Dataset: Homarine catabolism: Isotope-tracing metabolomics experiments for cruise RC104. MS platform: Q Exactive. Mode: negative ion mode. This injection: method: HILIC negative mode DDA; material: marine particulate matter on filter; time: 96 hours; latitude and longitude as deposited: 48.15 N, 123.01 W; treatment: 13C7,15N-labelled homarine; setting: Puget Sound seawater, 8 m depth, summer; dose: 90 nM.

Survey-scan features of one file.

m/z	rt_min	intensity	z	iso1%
270.963	10.13	1.5e4	-	-
155.036	10.13	1.4e4	-	-
96.921	10.15	8.0e4	-	-
246.057	10.15	7.3e4	-	-
96.959	10.15	3.8e4	-	-
259.130	10.15	2.4e4	-	-
96.008	10.15	1.7e4	-	-
130.086	10.15	1.3e4	-	-
71.012	10.17	1.8e4	-	-
258.182	10.17	1.4e4	-	-
198.954	10.20	3.5e4	-	-
61.036	10.20	3.5e4	-	-
156.990	10.20	2.9e4	-	-
168.916	10.20	1.8e4	-	-
172.957	10.20	1.7e4	-	-
87.007	10.21	1.1e5	-	-
116.003	10.21	7.8e4	-	-
136.862	10.21	6.8e4	-	-
214.936	10.21	4.1e4	-	-
252.941	10.21	2.7e4	-	-
212.939	10.23	5.9e4	-	-
120.055	10.23	3.2e4	-	-
196.064	10.23	2.3e4	-	-
328.168	10.23	1.7e4	-	-
150.066	10.23	1.6e4	-	-
99.019	10.25	2.3e4	-	-
96.976	10.27	3.9e4	-	-
95.956	10.27	1.8e4	-	-
96.921	10.30	1.0e5	-	-
98.973	10.30	9.3e4	-	-
107.035	10.30	8.6e4	-	-
132.055	10.30	6.6e4	-	-
164.838	10.30	4.7e4	-	-
96.984	10.30	1.9e4	-	-
217.107	10.30	1.6e4	-	-
156.007	10.30	1.5e4	-	-
159.067	10.30	1.4e4	-	-
134.035	10.32	3.2e4	-	-
147.067	10.32	2.0e4	-	-
163.061	10.32	1.9e4	-	-
154.966	10.32	1.4e4	-	-
196.074	10.34	2.3e4	-	-
166.836	10.34	1.7e4	-	-
116.892	10.34	1.6e4	-	-
61.000	10.36	1.1e5	-	-
110.898	10.36	3.9e4	-	-
168.033	10.36	2.4e4	-	-
180.859	10.36	2.0e4	-	-
143.034	10.36	1.5e4	-	-
96.910	10.39	1.4e4	-	-
165.024	10.39	1.4e4	-	-
157.051	10.39	1.4e4	-	-
61.036	10.41	2.0e4	-	-
270.111	10.42	9.6e4	1	15
163.027	10.42	4.9e4	-	-
97.018	10.42	2.9e4	-	-
96.959	10.42	2.4e4	-	-
96.953	10.42	2.3e4	-	-
234.134	10.42	1.9e4	-	-
111.019	10.42	1.7e4	-	-
130.050	10.44	4.2e4	-	-
155.020	10.47	5.5e4	-	-
306.088	10.47	4.1e4	-	-
159.076	10.47	2.5e4	-	-
164.038	10.47	1.9e4	-	-
116.003	10.49	1.1e5	-	-
96.959	10.49	3.2e4	-	-
82.971	10.49	1.5e4	-	-
99.018	10.49	1.4e4	-	-
308.085	10.51	2.9e4	-	-
185.949	10.51	1.5e4	-	-
153.977	10.51	1.4e4	-	-
98.973	10.53	9.0e4	-	-
175.060	10.53	2.6e4	-	-
156.021	10.53	1.8e4	-	-
137.034	10.53	1.5e4	-	-
61.001	10.55	7.9e4	-	-
96.986	10.55	1.5e4	-	-
96.976	10.57	3.3e4	-	-
92.024	10.59	6.2e4	-	-
145.051	10.59	3.5e4	-	-
111.019	10.59	3.2e4	-	-
65.997	10.59	2.5e4	-	-
95.024	10.59	2.3e4	-	-
99.018	10.59	2.1e4	-	-
97.981	10.59	1.4e4	-	-
116.034	10.61	3.7e4	-	-
131.035	10.61	2.6e4	-	-
99.007	10.61	1.5e4	-	-
129.054	10.61	1.5e4	-	-
342.960	10.61	1.3e4	-	-
61.017	10.63	1.1e5	-	-
61.000	10.63	1.0e5	-	-
61.115	10.63	8.0e4	-	-
164.838	10.63	6.0e4	-	-
132.055	10.63	5.7e4	-	-
96.722	10.63	2.2e4	-	-
189.994	10.63	1.9e4	-	-
74.023	10.63	1.9e4	-	-
246.109	10.63	1.7e4	-	-
